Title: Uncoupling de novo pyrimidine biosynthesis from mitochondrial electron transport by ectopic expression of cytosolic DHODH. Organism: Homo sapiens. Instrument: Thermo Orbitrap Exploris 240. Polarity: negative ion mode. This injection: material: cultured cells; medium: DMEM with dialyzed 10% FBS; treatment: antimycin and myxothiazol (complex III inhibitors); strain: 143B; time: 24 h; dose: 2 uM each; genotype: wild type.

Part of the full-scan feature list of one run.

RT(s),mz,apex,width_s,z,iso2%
1123,185.118,2.1e5,5,-,-
1124,162.960,8.0e5,18,-,-
1125,156.946,1.6e5,7,-,-
1125,290.029,1.3e5,11,-,-
1127,87.009,1.6e5,13,-,-
1129,268.924,2.9e5,11,-,-
1129,297.244,1.6e5,29,-,-
1130,80.012,2.3e5,11,-,-
1130,184.968,2.0e5,25,-,-
1130,264.908,1.7e5,9,-,-
1133,226.863,5.2e5,18,-,-
1134,244.906,3.3e5,14,-,-
1134,61.999,2.1e5,12,-,-
1135,61.005,2.0e5,8,-,-
1135,253.217,2.0e5,34,-,-
1136,257.240,2.0e5,12,-,-
1136,440.860,1.7e5,14,-,-
1138,162.960,6.5e5,16,-,-
1140,96.970,5.7e5,42,-,-
1140,146.966,2.0e5,21,-,-
1141,290.029,1.8e5,8,-,-
1141,221.155,1.5e5,18,-,-
1143,194.906,2.5e5,7,-,-
1145,241.217,2.3e5,9,-,-
1145,196.939,2.0e5,21,-,-
1145,98.967,1.8e5,15,-,-
1145,224.165,1.7e5,6,-,-
1148,94.981,6.1e5,76,-,-
1148,440.860,2.8e5,12,-,-
1149,293.176,2.8e5,42,-,-
1149,206.047,2.2e5,27,-,-
1150,89.043,1.9e5,8,-,-
1150,297.244,1.4e5,7,-,-
1151,185.118,1.9e5,20,-,-
1152,60.987,6.3e5,20,-,-
1152,224.916,2.6e5,12,-,-
1153,61.001,2.2e5,5,-,-
1154,61.000,7.5e5,9,-,-
1155,310.878,2.4e5,27,-,-
1156,226.862,5.3e5,50,-,-
